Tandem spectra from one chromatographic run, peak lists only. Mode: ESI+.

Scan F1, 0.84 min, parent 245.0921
MAJOR (20-100%):
65.025 91.035 92.038
MODERATE (5-20%):
77.022 66.028 103.032 75.959 55.031 66.009 211.008

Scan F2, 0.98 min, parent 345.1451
MAJOR (20-100%):
169.054 115.039
MODERATE (5-20%):
69.025 142.046 168.046 116.041 170.056 61.020
MINOR (0-5%):
141.039 53.031

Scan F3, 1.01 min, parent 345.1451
MAJOR (20-100%):
169.056 115.041
MODERATE (5-20%):
168.051 69.026 116.045 170.061 167.042 142.048 129.043 140.033

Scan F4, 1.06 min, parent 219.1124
MAJOR (20-100%):
77.029 51.017 65.030 91.044
MODERATE (5-20%):
78.032 103.043 102.033 79.046 104.045 66.033

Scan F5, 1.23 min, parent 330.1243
MAJOR (20-100%):
154.048 181.056 115.042 155.053 79.046 169.056
MODERATE (5-20%):
182.061 127.041 116.038 77.029

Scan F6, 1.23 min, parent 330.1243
MAJOR (20-100%):
154.076 181.088 115.063 155.079 182.095
MODERATE (5-20%):
127.063 169.088 168.079 106.072 129.063

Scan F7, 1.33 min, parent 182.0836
MAJOR (20-100%):
75.002 63.005 77.017 51.009 86.997 89.012 126.009 76.003 102.017 127.016

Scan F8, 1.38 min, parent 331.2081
MAJOR (20-100%):
79.045 65.032 91.043 121.061 51.019 116.034 112.885 78.023 77.031 103.041

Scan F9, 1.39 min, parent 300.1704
MAJOR (20-100%):
77.030 130.050 103.043
MODERATE (5-20%):
78.035 117.045 128.034 131.052 51.017 115.040
MINOR (0-5%):
118.051

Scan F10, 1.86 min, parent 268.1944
MAJOR (20-100%):
167.055 118.052 168.063 77.030 80.040 91.044 117.043 65.031 128.047
MODERATE (5-20%):
166.045

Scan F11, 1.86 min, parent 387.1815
MAJOR (20-100%):
105.058 79.045 77.030 103.042
MODERATE (5-20%):
106.061 91.044 80.047 65.031
MINOR (0-5%):
51.017 78.032

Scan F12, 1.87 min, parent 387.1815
MAJOR (20-100%):
105.058 77.030 79.045
MODERATE (5-20%):
103.042 91.044 106.060
MINOR (0-5%):
51.016 78.032 80.049

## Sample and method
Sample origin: Antarctic bacteria
Mass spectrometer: Agilent QTOF
Study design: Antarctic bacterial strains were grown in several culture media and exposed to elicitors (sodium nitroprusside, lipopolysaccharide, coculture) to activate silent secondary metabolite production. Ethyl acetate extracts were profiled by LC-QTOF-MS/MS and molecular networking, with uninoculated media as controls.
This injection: medium: IMA
Study: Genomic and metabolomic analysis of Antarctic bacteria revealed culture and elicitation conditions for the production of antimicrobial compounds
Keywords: Metabolome, Antarctic, Bacteria
